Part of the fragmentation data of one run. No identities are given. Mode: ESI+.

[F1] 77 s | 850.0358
Peak m/z	Height
808.000	100
319.927	24
512.853	21
431.952	18
451.961	18
586.936	17
556.759	16
239.961	16
809.012	15
227.924	14
371.969	13
850.030	13
642.177	12
318.935	12

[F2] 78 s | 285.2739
Peak m/z	Height
239.151	100
211.152	37
228.121	30
266.083	27
191.180	24

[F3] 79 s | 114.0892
Peak m/z	Height
114.091	100
95.032	21
99.705	5

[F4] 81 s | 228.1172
Peak m/z	Height
228.120	100
183.119	9
193.070	7
96.007	6
186.961	6
211.106	5
169.049	5
179.040	5
184.097	4
187.925	4
205.016	4
204.964	3
185.985	3

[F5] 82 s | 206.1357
Peak m/z	Height
206.139	100
188.071	92
146.061	16
188.125	14
189.072	8
159.092	7
170.122	5
144.080	5
147.061	4
190.080	3
96.051	3
160.097	2
76.080	2
145.937	2

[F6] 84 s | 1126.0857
Peak m/z	Height
205.097	100
188.070	52
228.123	50
922.038	38
728.745	31
208.103	28
789.964	28
815.458	27
1112.523	23
206.118	23
1105.714	22
1035.948	22
206.101	20
1026.890	18

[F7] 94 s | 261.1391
Peak m/z	Height
132.106	100
244.144	53
114.093	36
200.194	33
145.955	31
84.044	30
245.085	29
81.058	25
259.239	19

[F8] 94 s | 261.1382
Peak m/z	Height
261.142	100
244.120	27
164.926	20
219.930	13
206.139	11
216.156	11
170.118	10
198.107	5
238.797	4

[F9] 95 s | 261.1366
Peak m/z	Height
261.134	100
177.175	47
132.100	31
130.047	25
225.104	21
163.145	20
225.833	20
83.991	19
216.164	17
202.004	15
158.018	4

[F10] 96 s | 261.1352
Peak m/z	Height
261.136	100
86.101	28
136.919	22
245.215	21
231.983	14
227.128	13
213.991	11
214.017	10
170.116	8
213.935	7
215.136	5

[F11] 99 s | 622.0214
Peak m/z	Height
622.031	100
228.910	10
393.971	10
540.010	9
274.925	8
391.980	6
602.010	6
164.918	5
183.980	5
494.093	5
455.993	5
511.967	4
558.913	4
248.981	4

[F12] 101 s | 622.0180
Peak m/z	Height
558.012	100
477.981	91
267.942	80
268.956	62
303.067	49
332.931	48
540.017	45
413.977	42
494.000	41
352.955	38
225.995	37
349.968	37
393.966	36
466.205	35

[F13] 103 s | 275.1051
Peak m/z	Height
257.228	100
198.953	67
188.915	66
215.088	63
229.996	54
190.130	38
91.932	34
169.106	34
183.183	31

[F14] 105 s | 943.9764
Peak m/z	Height
534.956	100
903.832	86
809.778	82
605.823	76
863.057	68
301.117	63
807.978	63
599.876	53
228.118	52
314.197	52
576.751	51
701.851	51
644.010	48
807.776	42

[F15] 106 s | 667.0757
Peak m/z	Height
622.028	100
623.029	22
476.004	16
324.875	11
413.977	10
477.992	9
624.052	9
306.927	8
316.803	8
462.939	8
387.973	8
250.915	8
539.997	8
271.930	7

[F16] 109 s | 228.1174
Peak m/z	Height
228.120	100
116.069	14
139.083	12
187.954	8
181.951	7
125.061	7

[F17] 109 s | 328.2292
Peak m/z	Height
283.177	100
216.105	32
177.112	27
326.019	23
200.039	19
285.276	18
324.998	18
244.082	9
285.035	6

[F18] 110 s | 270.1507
Peak m/z	Height
253.123	100
207.124	49
268.160	45
223.122	28
133.083	27
253.197	19
257.109	8

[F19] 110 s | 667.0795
Peak m/z	Height
622.031	100
623.043	23
540.002	14
393.968	14
228.127	9
331.945	9
274.932	9
250.047	8
439.069	8
287.932	6
454.741	6
413.969	6
476.987	6
521.148	6

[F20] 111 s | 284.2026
Peak m/z	Height
239.150	100
284.206	47
133.085	24
89.060	18
177.114	11
109.104	7
221.141	6
265.256	6
90.061	5
282.122	5
240.147	5
103.038	5
226.115	5
256.879	4

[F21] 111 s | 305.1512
Peak m/z	Height
275.205	100
205.020	99
177.123	22

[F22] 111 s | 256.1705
Peak m/z	Height
239.150	100
89.060	29
240.154	21
168.115	18
192.121	15
103.067	14
195.911	13
254.197	13
223.135	12
233.916	7
180.104	3

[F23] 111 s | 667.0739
Peak m/z	Height
622.027	100
623.041	22
467.558	12
274.909	10
583.872	9
649.159	9
455.980	8
267.953	8
331.954	7
566.230	7
274.937	7
372.018	7
228.970	6
393.963	6

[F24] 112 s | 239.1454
Peak m/z	Height
133.085	100
204.982	43
89.058	40
220.132	33
169.159	31
119.091	30

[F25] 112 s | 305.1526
Peak m/z	Height
263.003	100
286.131	86
259.242	78
215.143	75
230.043	68

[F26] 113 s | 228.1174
Peak m/z	Height
228.120	100
186.957	14
209.164	12
211.108	12
100.107	12
211.128	10
143.139	8

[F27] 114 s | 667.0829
Peak m/z	Height
622.029	100
623.042	15
558.033	15
305.152	15
367.819	11
368.089	10
287.946	10
269.942	10
413.964	10
392.258	9
494.023	8
215.130	8
475.996	8
275.913	8

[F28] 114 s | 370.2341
Peak m/z	Height
160.096	100
223.094	82
280.092	77
241.181	76
177.125	65
252.082	58
264.178	58
301.285	58
336.094	43

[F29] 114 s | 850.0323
Peak m/z	Height
808.000	100
228.122	41
847.494	19
681.881	18
824.809	16
217.077	16
226.114	16
396.225	15
808.999	15
365.981	14
675.983	14
714.108	14
563.965	14
427.872	14

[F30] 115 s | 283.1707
Peak m/z	Height
283.174	100
133.088	53
177.116	29
195.119	20
247.173	19
191.090	18
186.931	15
151.096	13
266.158	11
221.106	10
169.072	6

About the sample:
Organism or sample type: Homo sapiens
MS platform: maXis
Study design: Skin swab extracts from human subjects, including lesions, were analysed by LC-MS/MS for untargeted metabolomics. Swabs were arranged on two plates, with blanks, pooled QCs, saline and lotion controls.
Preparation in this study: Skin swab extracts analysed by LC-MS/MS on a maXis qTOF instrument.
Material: skin swab extract
Title: skin swabs
